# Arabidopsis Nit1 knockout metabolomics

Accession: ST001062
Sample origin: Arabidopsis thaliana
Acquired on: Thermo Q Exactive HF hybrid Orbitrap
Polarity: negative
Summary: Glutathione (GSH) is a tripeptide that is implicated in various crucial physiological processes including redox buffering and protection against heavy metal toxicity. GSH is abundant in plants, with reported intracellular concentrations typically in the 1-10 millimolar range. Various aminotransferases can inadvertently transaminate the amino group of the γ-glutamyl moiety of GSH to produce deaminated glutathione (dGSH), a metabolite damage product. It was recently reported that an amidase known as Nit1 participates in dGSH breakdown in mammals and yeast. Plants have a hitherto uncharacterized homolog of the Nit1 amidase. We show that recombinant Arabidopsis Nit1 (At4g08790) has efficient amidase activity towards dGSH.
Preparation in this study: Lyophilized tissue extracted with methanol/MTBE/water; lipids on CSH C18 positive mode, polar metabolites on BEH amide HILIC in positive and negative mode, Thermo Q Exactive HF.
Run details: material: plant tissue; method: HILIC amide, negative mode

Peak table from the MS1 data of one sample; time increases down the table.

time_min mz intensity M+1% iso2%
9.86 158.9897 5.2e5 - -
9.86 177.9722 3.2e5 - -
9.87 115.9908 6.2e5 - -
9.87 303.9121 4.6e5 - -
9.87 189.9308 3.2e5 - -
9.88 115.9884 2.9e6 - -
9.88 274.9501 4.5e5 - -
9.88 161.0134 2.6e5 - -
9.88 88.9900 2.2e5 - -
9.88 72.9950 2.7e5 - -
9.89 158.9838 1.8e6 - -
9.89 158.9920 3.3e5 - -
9.90 159.0129 1.5e6 - -
9.90 158.9393 1.3e6 - -
9.92 158.4274 3.2e5 - -
9.92 159.5295 3.0e5 - -
9.92 518.9112 2.2e5 - -
9.93 403.9295 1.6e6 40 41
9.93 262.9302 1.1e6 30 60
9.93 293.9437 9.3e5 - -
9.93 261.9543 6.9e5 - -
9.93 72.4869 5.7e5 - -
9.93 517.9100 3.7e5 - -
9.93 401.0528 3.1e5 - -
9.93 72.4882 2.9e5 - -
9.93 262.9553 2.6e5 - -
9.93 263.9516 2.2e5 - -
9.94 96.9589 4.5e5 - -
9.97 101.0232 6.9e5 - -
9.97 116.9273 2.1e5 - -
9.97 279.9203 7.3e5 27 51
9.98 418.0432 5.5e5 18 -
9.98 165.0395 2.8e5 - -
9.98 164.9631 2.6e5 - -
9.99 100.9324 4.6e5 - -
9.99 606.0752 2.9e5 - -
9.99 167.9363 2.1e5 - -
10.00 128.0344 1.2e6 - -
10.00 302.1359 1.9e6 12 -
10.00 284.1253 2.5e5 - -
10.01 148.9680 4.8e5 13 13
10.01 165.9391 4.6e5 - -
10.01 324.1053 3.0e5 25 9
10.02 309.9375 4.7e5 - -
10.02 310.9335 2.4e5 - -
10.04 112.9844 4.1e5 - -
10.04 132.0291 2.4e5 - -
10.07 130.9825 9.8e5 - -
10.08 91.0024 1.7e6 - -
10.08 112.9361 2.6e5 - -
10.09 128.0342 1.8e6 6 -
10.09 240.9019 1.6e6 - -
10.09 214.8795 1.4e6 - -
10.09 213.8826 1.3e6 - -
10.09 182.9294 9.3e5 15 46
10.09 241.8988 9.0e5 - -
10.09 187.8603 6.8e5 - -
10.09 254.0153 4.7e5 10 -
10.09 189.8575 4.6e5 - -
10.09 197.8517 4.3e5 - -
10.09 323.9295 4.2e5 31 -
10.09 112.9844 4.2e5 - -
10.09 215.8797 3.8e5 - -
10.09 216.8764 3.5e5 - -
10.09 195.8546 2.8e5 - -
10.09 186.8634 2.7e5 - -
10.09 280.9402 2.2e5 - -
10.09 243.8990 2.1e5 - -
10.09 168.8863 2.0e5 - -
10.10 223.9115 3.7e5 - -
10.10 224.9084 2.8e5 - -
10.10 208.9359 3.1e6 10 -
10.10 322.9168 1.8e6 - -
10.10 402.9169 2.9e5 - -
10.10 197.8891 2.5e5 - -
10.10 173.9254 2.1e5 - -
10.11 305.9266 1.4e6 14 -
10.12 128.0342 1.8e6 - -
10.12 319.8895 2.2e5 - -
10.13 418.8947 1.9e6 - -
10.13 420.8921 3.4e5 - -
10.13 372.9013 3.1e5 - -
10.13 174.3202 7.6e5 - -
10.13 177.8152 4.6e5 - -
10.14 548.8527 5.6e5 - -
10.14 175.5927 5.5e5 - -
10.14 759.7678 4.9e5 - -
10.14 698.7819 4.2e5 - -
10.14 175.9678 3.3e5 - -
10.14 294.8848 2.1e5 - -
10.14 310.9117 2.1e5 - -
10.14 611.1451 2.0e5 - -
10.15 629.8096 2.0e6 18 26
10.15 177.9511 6.6e5 - -
10.15 193.9501 2.3e5 - -
10.15 508.3464 2.3e5 - -
10.15 499.8513 2.3e6 14 20
10.15 182.9451 9.8e5 - -
10.15 565.3320 5.7e5 - -
10.15 442.8614 4.4e5 - -
10.15 102.9700 2.8e5 - -
10.16 451.8623 3.1e6 10 -
10.16 76.2281 2.7e6 - -
10.16 570.7866 2.2e6 - -
10.16 118.9651 1.6e6 - -
10.16 568.8236 1.3e6 8 -
10.16 76.2295 1.3e6 - -
10.16 824.7471 1.2e6 - -
10.16 312.9042 9.0e5 - -
10.16 108.7178 8.2e5 - -
10.16 325.8973 7.0e5 - -
10.16 500.3530 6.8e5 48 -
10.16 62.7592 6.6e5 - -
10.16 695.2905 5.3e5 91 -
10.16 172.1630 4.9e5 - -
10.16 164.9264 4.6e5 - -
10.16 437.8684 4.6e5 - -
10.16 108.7201 3.8e5 - -
10.16 298.5146 2.8e5 - -
10.16 175.9542 2.2e5 - -
10.17 130.9648 3.0e6 - -
10.17 241.0117 1.6e6 - -
10.17 649.0011 1.0e6 - -
10.17 388.9757 7.6e5 - -
10.17 86.9751 6.1e5 - -
10.17 150.9530 5.1e5 - -
10.18 565.0478 1.3e6 - -
10.18 502.8296 7.1e5 - -
10.18 567.8085 5.8e5 - -
10.18 472.9276 5.5e5 - -
10.18 365.9727 4.5e5 - -
10.18 430.9513 3.5e5 - -
10.18 98.9546 8.5e5 - -
10.18 228.9135 4.0e5 - -
10.18 437.8506 4.0e5 - -
10.18 177.8178 3.8e5 - -
10.18 278.8799 3.8e5 - -
10.18 632.7876 3.4e5 - -
10.18 228.9219 2.4e5 - -
10.19 174.9469 3.1e6 - -
10.19 174.9667 1.1e6 - -
10.19 175.5944 5.0e5 - -
10.19 304.9407 4.0e5 - -
10.19 444.8216 3.6e5 - -
10.19 314.8635 3.3e5 - -
10.19 192.9489 3.2e5 - -
10.19 182.9076 2.7e5 - -
10.19 700.7452 2.4e5 - -
10.19 97.9582 2.2e5 - -
10.20 304.8979 9.9e5 - -
10.20 323.9089 3.8e5 - -
10.20 195.9384 3.0e5 - -
10.20 130.9648 2.3e6 - -
10.20 304.8218 6.5e5 - -
10.20 419.8966 3.4e5 - -
10.22 581.8207 4.6e5 - -
10.22 565.3323 4.3e5 - -
10.22 630.3109 3.7e5 - -
10.22 190.9278 2.2e5 - -
10.22 508.3463 2.0e5 - -
10.23 825.7506 2.0e5 - -
10.24 174.9956 1.6e6 - -
10.25 242.9434 2.6e5 - -
10.26 222.8986 4.0e5 - -
10.27 158.9776 2.9e6 - -
10.27 174.9733 2.3e5 - -
10.28 304.9825 2.3e5 - -
10.30 338.8944 7.6e5 - -
10.30 100.9324 5.2e5 - -
10.30 235.9258 4.9e5 - -
10.32 206.9722 8.0e5 - -
10.32 178.9768 3.2e5 - -
10.33 130.9649 6.8e5 - -
10.33 173.9256 3.4e5 - -
10.34 225.8971 3.6e5 - -
10.35 133.0131 3.0e5 - -
10.37 207.9181 2.3e5 - -
10.40 91.0024 1.8e6 - -
10.41 133.0131 3.4e5 - -
10.41 129.9352 2.6e5 - -
10.42 175.9677 3.9e5 13 -
10.42 112.9844 3.8e5 - -
10.44 128.0344 1.4e6 - -
10.45 322.9169 7.3e5 16 -
10.45 174.9474 2.5e5 - -
10.45 306.9392 2.1e5 27 -
10.45 136.8711 2.1e5 - -
10.48 96.9684 2.2e5 - -
10.52 100.9324 2.1e5 - -
10.53 192.9582 1.0e6 - -
10.54 112.9844 4.2e5 - -
10.55 153.8990 3.2e5 - -
10.56 197.8892 7.7e5 - -
10.59 96.9684 2.4e5 - -
10.61 199.8863 2.7e5 - -
10.64 112.9844 4.2e5 - -
10.66 146.9606 5.1e5 - -
10.66 112.9844 4.6e5 - -
10.68 133.0133 2.9e5 - -
10.69 146.9605 4.3e5 - -
10.70 170.8324 6.4e5 - -
10.70 168.8354 4.1e5 - -
10.70 162.8382 3.8e5 - -
10.70 172.8294 3.4e5 - -
10.70 132.8668 2.2e5 - -
10.74 158.9776 9.6e5 - -
10.74 133.0131 3.2e5 - -
10.77 112.9844 5.5e5 - -
10.78 211.9463 4.0e5 - -
10.83 209.9486 2.9e6 - -
10.83 213.8827 4.0e5 - -
10.83 160.8411 4.0e5 - -
10.86 132.8667 2.3e5 - -
10.87 210.9495 3.6e5 - -
10.87 96.9684 2.6e5 - -
10.90 197.8516 1.3e6 - -
10.90 101.0232 7.6e5 - -
10.90 133.0131 4.1e5 - -
10.94 96.9684 2.7e5 - -
10.95 224.9085 1.0e6 - -
10.98 133.0131 4.9e5 - -
10.98 132.8667 2.4e5 - -
11.04 91.0024 1.7e6 - -
11.05 96.9684 2.7e5 - -
11.08 187.8604 3.2e6 - -
11.08 189.8574 2.0e6 - -
11.08 199.8493 7.1e5 - -
11.08 133.0131 4.0e5 - -
11.08 191.8545 3.2e5 - -
11.09 141.8670 3.6e5 - -
11.09 215.8803 2.8e5 - -
11.09 132.8667 2.5e5 - -
11.11 201.8473 2.8e5 - -
11.11 240.9019 8.4e5 - -
11.12 185.8650 2.3e5 - -
11.12 143.8641 2.3e5 - -
11.14 195.8546 1.1e6 - -
11.14 224.8709 4.5e5 - -
11.14 146.9376 3.9e5 2 -
11.14 103.9188 2.2e5 - -
11.15 112.9844 5.6e5 - -
11.17 133.0131 4.3e5 - -
11.27 146.9376 4.1e5 3 -
11.31 96.9684 2.5e5 - -
11.32 146.9376 4.1e5 - -
11.33 133.0131 4.7e5 - -
11.33 132.8667 2.4e5 - -
11.35 112.9844 5.5e5 - -
11.35 226.8693 2.3e5 - -
11.38 112.9844 5.3e5 - -
11.38 133.0131 5.1e5 - -
11.42 112.9844 5.3e5 - -
11.42 101.0232 7.7e5 6 -
11.42 96.9684 2.8e5 - -
11.43 222.8739 5.0e5 - -
11.43 103.9188 2.5e5 - -
11.47 96.9684 2.9e5 - -
11.49 132.8667 3.2e5 - -
11.53 122.8931 2.6e5 - -
11.56 132.8667 2.7e5 - -
11.57 112.9844 5.6e5 - -
11.57 146.9376 4.9e5 - -
11.59 122.8931 3.1e5 - -
11.59 133.0132 4.5e5 - -
11.60 91.0024 1.7e6 - -
11.62 96.9684 2.7e5 - -
11.63 180.9727 1.0e6 5 -
11.63 256.9551 2.6e5 - -
11.64 178.9770 7.3e5 - -
11.65 206.9723 5.0e5 - -
11.65 230.9557 2.1e5 - -
11.67 133.0131 5.1e5 - -
11.67 101.0232 7.4e5 - -
11.67 152.9776 2.4e5 - -
11.68 191.0191 2.2e6 - -
11.68 190.9278 5.2e5 - -
11.68 132.8667 3.1e5 - -
11.69 154.9732 2.9e5 - -
11.71 112.9844 5.5e5 - -
11.74 112.9844 5.2e5 - -
11.74 132.8667 2.6e5 - -
11.78 146.9376 4.0e5 - -
11.82 168.8862 1.7e6 - -
11.83 195.9054 2.7e6 - -
11.83 122.8929 3.7e5 - -
11.83 103.9188 3.2e5 - -
11.84 112.9844 5.1e5 - -
11.86 213.9162 2.8e5 - -
11.87 212.8843 7.1e5 - -
11.87 133.0131 5.7e5 - -
11.87 170.8833 4.9e5 - -
11.87 60.4743 2.1e5 - -
11.87 216.8766 3.5e6 - -
11.87 239.9035 1.2e6 - -
11.89 112.9844 5.2e5 - -
11.97 186.8970 3.9e5 - -
11.97 132.8667 3.1e5 - -
11.97 103.9188 2.8e5 - -
12.00 91.0024 1.7e6 - -
12.03 112.9844 5.3e5 - -
12.05 132.8667 2.7e5 - -
12.09 103.9188 2.8e5 - -
12.11 133.0131 5.9e5 - -
12.11 132.8667 2.7e5 - -
12.15 91.0024 1.9e6 - -
12.25 132.8667 2.5e5 - -
12.30 133.0131 6.7e5 - -
12.31 132.8667 2.4e5 - -
12.32 112.9844 5.7e5 - -
12.35 103.9188 2.4e5 - -
12.38 275.9973 3.1e5 - -
12.39 132.8667 2.5e5 - -
12.44 133.0132 6.7e5 - -
12.51 91.0024 1.8e6 - -
12.63 112.9844 5.7e5 - -
12.64 91.0024 1.7e6 - -
12.67 91.0024 1.7e6 - -
12.67 112.9844 5.0e5 - -
12.69 101.0232 6.2e5 - -
12.69 132.8667 2.0e5 - -
12.70 112.9844 5.5e5 2 -
12.71 129.9747 2.1e5 - -
12.73 91.0024 1.8e6 - -
12.74 129.9747 2.2e5 - -
12.76 133.0133 7.6e5 - -
12.79 162.9390 3.0e5 - -
12.81 133.0131 7.6e5 - -
12.86 112.9844 5.3e5 - -
13.04 133.0132 7.7e5 - -
13.09 91.0024 1.8e6 - -
13.15 129.9747 2.1e5 - -
13.16 112.9844 5.0e5 - -
13.24 486.8768 2.1e5 - -
13.24 129.9747 2.0e5 - -
13.29 112.9844 5.0e5 - -
13.30 91.0024 1.7e6 - -
13.32 101.0232 4.6e5 - -
13.36 119.9458 2.2e5 - -
13.37 129.9747 2.0e5 - -
13.38 209.9486 2.2e6 12 2
13.38 243.8990 1.9e6 - -
13.38 245.8947 7.4e5 - -
13.38 101.0232 4.8e5 5 -
13.39 133.0131 7.4e5 - -
13.39 112.9844 4.7e5 - -
13.45 91.0024 1.7e6 - -
13.45 417.8731 2.7e5 - -
13.46 112.9844 4.8e5 - -
13.46 211.9463 3.2e5 - -
13.47 162.9390 4.8e5 - -
13.47 119.9458 2.1e5 - -
13.50 112.9844 4.5e5 - -
13.51 231.9433 1.4e6 - -
13.51 316.9212 7.0e5 - -
13.51 401.8990 4.8e5 - -
13.55 119.9458 2.2e5 - -
13.60 112.9844 4.4e5 - -
13.61 91.0024 1.8e6 - -
13.64 119.9458 2.3e5 - -
13.66 162.9390 5.1e5 - -
13.69 112.9844 4.1e5 - -
13.71 100.9324 2.7e5 - -
13.79 112.9845 3.9e5 4 -
13.84 116.9274 2.4e5 - -
13.86 112.9846 3.4e5 - -
13.90 101.0232 4.1e5 - -
13.90 100.9324 3.9e5 - -
13.90 332.8953 2.2e5 - -
13.91 119.9460 2.4e5 - -
13.92 91.0024 1.7e6 - -
13.95 119.9458 2.6e5 - -
13.97 116.9275 2.9e5 - -
13.99 112.9844 3.6e5 - -
14.01 133.0131 5.4e5 - -
14.02 100.9324 4.4e5 - -
14.02 112.9844 3.7e5 - -
14.04 134.8936 3.3e5 - -
14.07 119.9458 3.0e5 - -
14.08 100.9324 5.2e5 - -
14.09 91.0025 1.7e6 - -
14.10 100.9324 5.9e5 - -
14.10 134.8937 3.4e5 - -
14.13 91.0024 1.8e6 - -
14.13 100.9324 6.4e5 - -
14.15 112.9846 3.2e5 - -
14.19 116.9273 4.3e5 - -
14.20 100.9324 7.5e5 - -
14.21 115.9195 2.5e5 - -
14.23 116.9273 4.2e5 - -
14.27 100.9324 9.8e5 - -
14.27 162.9390 7.4e5 - -
14.27 119.9458 3.7e5 - -
14.28 91.0024 1.8e6 - -
14.28 112.9844 4.3e5 - -
14.30 115.9195 3.7e5 - -
14.32 134.8938 3.3e5 - -
14.33 116.9273 5.1e5 - -
14.33 133.0131 5.6e5 - -
14.35 91.0024 1.7e6 - -
14.38 116.9273 5.4e5 - -
